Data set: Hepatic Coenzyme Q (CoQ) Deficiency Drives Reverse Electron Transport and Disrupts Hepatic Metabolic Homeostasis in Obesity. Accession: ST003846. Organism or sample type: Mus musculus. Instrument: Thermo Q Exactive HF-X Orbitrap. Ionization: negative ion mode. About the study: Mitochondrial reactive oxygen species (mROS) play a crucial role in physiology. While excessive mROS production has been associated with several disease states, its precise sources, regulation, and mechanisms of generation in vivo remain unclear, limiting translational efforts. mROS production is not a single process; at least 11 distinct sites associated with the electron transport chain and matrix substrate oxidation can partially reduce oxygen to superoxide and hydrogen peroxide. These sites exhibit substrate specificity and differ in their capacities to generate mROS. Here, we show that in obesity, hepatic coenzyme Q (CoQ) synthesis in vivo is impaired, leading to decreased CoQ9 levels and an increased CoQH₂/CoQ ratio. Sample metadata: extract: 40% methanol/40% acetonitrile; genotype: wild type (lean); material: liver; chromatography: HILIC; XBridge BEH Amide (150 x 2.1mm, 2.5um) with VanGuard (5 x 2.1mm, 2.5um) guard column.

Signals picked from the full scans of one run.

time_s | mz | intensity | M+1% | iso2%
382 | 156.997 | 3.4e5 | - | -
382 | 125.900 | 2.2e5 | - | -
382 | 199.070 | 1.9e5 | - | -
382 | 274.872 | 1.9e5 | - | -
383 | 134.866 | 1.4e7 | - | -
383 | 132.868 | 1.2e7 | - | -
383 | 136.863 | 4.8e6 | - | -
383 | 156.912 | 1.8e6 | - | -
383 | 112.923 | 1.0e6 | - | -
383 | 138.860 | 5.9e5 | - | -
383 | 114.921 | 4.0e5 | - | -
383 | 154.948 | 3.1e5 | - | -
383 | 160.908 | 2.4e5 | - | -
384 | 158.911 | 6.7e5 | - | -
384 | 218.007 | 4.4e5 | - | -
384 | 269.890 | 3.3e5 | - | -
384 | 271.888 | 2.9e5 | - | -
384 | 114.920 | 2.9e5 | - | -
384 | 114.902 | 1.9e5 | - | -
386 | 220.119 | 4.6e5 | 9 | -
386 | 191.020 | 2.5e5 | 7 | -
386 | 146.082 | 2.2e5 | - | -
389 | 232.764 | 2.7e6 | - | -
389 | 234.762 | 1.8e6 | - | -
389 | 230.767 | 1.5e6 | - | -
389 | 245.043 | 8.2e5 | 6 | -
389 | 236.759 | 5.5e5 | - | -
395 | 176.949 | 4.0e5 | - | -
396 | 116.929 | 4.3e5 | - | -
396 | 194.906 | 2.1e5 | - | -
397 | 130.051 | 4.9e5 | - | -
401 | 204.971 | 2.0e5 | - | -
409 | 195.051 | 4.1e7 | 7 | 2
409 | 292.950 | 3.4e5 | 6 | 74
409 | 177.041 | 2.3e5 | 7 | -
409 | 277.054 | 2.0e5 | - | -
412 | 341.109 | 2.0e7 | 13 | 2
412 | 401.131 | 1.5e7 | 16 | 3
412 | 537.168 | 9.8e6 | 20 | 4
412 | 765.231 | 2.7e5 | 26 | 9
412 | 286.061 | 2.3e5 | 11 | -
413 | 98.972 | 3.3e6 | - | -
413 | 683.227 | 1.9e6 | 25 | 7
413 | 483.134 | 8.6e5 | 20 | 3
413 | 416.141 | 6.1e5 | 13 | -
413 | 423.113 | 5.7e5 | 17 | 3
413 | 122.970 | 4.3e5 | - | -
413 | 158.993 | 2.1e5 | - | -
413 | 377.086 | 2.0e5 | 11 | 29
414 | 74.025 | 2.2e6 | 2 | -
414 | 404.105 | 3.0e5 | 14 | -
416 | 460.168 | 2.9e5 | 15 | -
418 | 156.028 | 2.1e5 | - | -
418 | 119.017 | 2.1e5 | - | -
419 | 118.051 | 6.2e5 | - | -
421 | 230.767 | 8.9e5 | - | -
421 | 193.036 | 3.2e5 | 6 | -
422 | 204.971 | 2.4e5 | - | -
422 | 296.938 | 2.3e5 | - | -
425 | 316.889 | 1.9e5 | 21 | -
426 | 178.945 | 2.0e6 | - | -
426 | 238.912 | 1.4e6 | - | -
426 | 176.950 | 1.4e6 | - | -
426 | 236.916 | 1.1e6 | - | -
426 | 180.941 | 1.1e6 | - | -
426 | 240.908 | 7.8e5 | - | -
426 | 318.885 | 4.5e5 | - | -
426 | 320.881 | 3.1e5 | 18 | 21
426 | 181.010 | 2.7e5 | 4 | -
426 | 114.902 | 2.4e5 | - | -
428 | 136.863 | 1.3e6 | - | -
428 | 174.954 | 2.3e5 | - | -
429 | 172.958 | 6.0e5 | - | -
429 | 234.921 | 3.2e5 | - | -
429 | 158.911 | 2.7e5 | - | -
431 | 122.970 | 2.7e5 | - | -
434 | 134.866 | 4.5e6 | - | -
434 | 323.019 | 2.5e5 | - | -
434 | 100.968 | 1.9e5 | - | -
435 | 145.062 | 4.4e7 | 6 | 1
435 | 313.113 | 3.1e6 | 11 | 1
435 | 127.052 | 2.3e6 | 5 | -
435 | 128.036 | 1.2e6 | - | -
435 | 167.044 | 1.2e6 | 5 | -
435 | 227.065 | 1.2e6 | 6 | -
435 | 247.843 | 8.1e5 | 3 | 38
435 | 245.845 | 8.0e5 | - | -
435 | 481.164 | 3.8e5 | 15 | -
435 | 99.007 | 3.1e5 | - | -
435 | 146.059 | 3.1e5 | 5 | -
435 | 291.131 | 2.5e5 | 14 | -
435 | 335.095 | 2.5e5 | 12 | -
435 | 117.020 | 2.1e5 | - | -
435 | 303.051 | 2.0e5 | 9 | -
437 | 158.911 | 2.8e5 | - | -
439 | 134.866 | 4.8e6 | - | -
439 | 115.004 | 1.6e6 | 4 | -
439 | 161.046 | 5.2e5 | 5 | -
439 | 249.047 | 3.1e5 | 8 | -
439 | 269.890 | 2.9e5 | - | -
439 | 271.888 | 2.7e5 | - | -
439 | 138.860 | 2.1e5 | - | -
443 | 232.764 | 2.0e6 | - | -
443 | 234.762 | 1.3e6 | - | -
443 | 230.767 | 1.1e6 | - | -
443 | 112.923 | 4.7e5 | - | -
443 | 236.759 | 3.7e5 | - | -
443 | 119.017 | 2.6e5 | - | -
447 | 402.165 | 4.1e5 | 14 | -
447 | 223.799 | 3.8e5 | - | -
447 | 131.035 | 3.3e5 | - | -
447 | 242.961 | 2.6e5 | - | -
448 | 316.117 | 1.5e7 | 11 | 2
448 | 242.080 | 4.9e6 | 7 | 1
448 | 186.104 | 1.1e6 | 15 | 1
448 | 171.007 | 9.2e5 | 3 | -
448 | 318.096 | 6.5e5 | 10 | -
448 | 123.902 | 3.8e5 | - | -
448 | 398.120 | 3.7e5 | 17 | -
448 | 253.010 | 3.5e5 | 5 | -
448 | 117.020 | 3.1e5 | 6 | -
448 | 573.220 | 3.0e5 | 17 | -
448 | 89.025 | 2.8e5 | 4 | -
448 | 221.801 | 2.8e5 | - | -
448 | 192.989 | 2.3e5 | - | -
448 | 101.061 | 1.9e5 | - | -
448 | 225.796 | 1.9e5 | - | -
449 | 195.051 | 1.5e7 | 7 | 1
449 | 135.030 | 2.6e5 | 4 | -
452 | 104.036 | 3.1e6 | 3 | 1
453 | 135.030 | 3.2e5 | 4 | -
453 | 119.017 | 2.9e5 | - | -
453 | 231.060 | 2.0e5 | 10 | -
459 | 176.950 | 9.4e5 | - | -
459 | 238.912 | 7.5e5 | - | -
459 | 236.916 | 6.9e5 | - | -
459 | 234.921 | 2.5e5 | - | -
459 | 174.954 | 2.1e5 | - | -
459 | 204.971 | 2.0e5 | - | -
464 | 131.035 | 4.5e5 | 6 | -
467 | 214.049 | 1.6e7 | 6 | 1
467 | 296.052 | 5.5e5 | 9 | -
467 | 236.031 | 3.8e5 | 6 | -
467 | 451.087 | 2.4e5 | 11 | -
467 | 429.105 | 2.3e5 | - | -
469 | 193.036 | 9.3e6 | 7 | 1
469 | 188.057 | 2.8e6 | 7 | 1
469 | 113.025 | 3.1e5 | 5 | -
474 | 117.020 | 1.5e7 | 4 | 1
474 | 73.029 | 1.3e6 | 3 | -
474 | 99.009 | 4.2e5 | 4 | -
474 | 214.918 | 2.8e5 | 5 | 45
475 | 179.057 | 3.0e6 | 6 | 1
475 | 239.078 | 1.5e6 | 8 | 2
476 | 161.046 | 2.7e5 | 5 | -
480 | 131.047 | 3.3e5 | 4 | -
481 | 204.971 | 2.0e5 | - | -
484 | 147.030 | 1.4e6 | 5 | 1
484 | 129.020 | 2.7e5 | 4 | -
490 | 324.094 | 2.4e5 | 11 | -
490 | 154.948 | 2.3e5 | - | -
491 | 194.906 | 6.8e5 | - | -
496 | 315.081 | 6.9e5 | - | -
497 | 146.046 | 2.6e7 | 6 | 1
497 | 128.036 | 2.2e6 | 5 | -
497 | 102.056 | 1.9e6 | 4 | -
497 | 168.028 | 1.0e6 | 4 | -
497 | 250.031 | 3.4e5 | 8 | -
497 | 337.063 | 3.1e5 | - | -
497 | 244.014 | 2.7e5 | 7 | -
497 | 228.049 | 2.5e5 | - | -
498 | 134.866 | 2.9e6 | - | -
498 | 132.868 | 2.7e6 | - | -
498 | 136.863 | 7.7e5 | - | -
500 | 288.121 | 8.7e5 | 11 | -
504 | 133.015 | 3.7e7 | 5 | 1
504 | 115.004 | 2.9e6 | 5 | 1
504 | 230.913 | 1.9e5 | - | -
505 | 89.025 | 7.3e5 | 3 | -
513 | 160.062 | 3.7e5 | - | -
515 | 132.031 | 3.3e6 | 4 | 1
515 | 88.041 | 3.3e5 | - | -
516 | 134.866 | 2.9e6 | - | -
516 | 172.958 | 1.3e6 | - | -
516 | 156.913 | 7.4e5 | - | -
516 | 136.863 | 7.0e5 | - | -
516 | 232.764 | 6.1e5 | - | -
516 | 230.767 | 4.1e5 | - | -
516 | 112.923 | 4.0e5 | - | -
516 | 234.762 | 4.0e5 | - | -
516 | 154.948 | 2.9e5 | - | -
516 | 247.971 | 2.5e5 | 7 | 42
516 | 158.911 | 2.5e5 | - | -
521 | 299.007 | 2.5e5 | - | -
530 | 403.556 | 2.9e5 | - | -
533 | 203.068 | 2.3e5 | 7 | -
534 | 346.056 | 7.1e6 | 11 | 1
534 | 428.059 | 4.1e5 | 13 | -
539 | 321.088 | 4.2e5 | 8 | 4
540 | 171.007 | 1.2e7 | 3 | 1
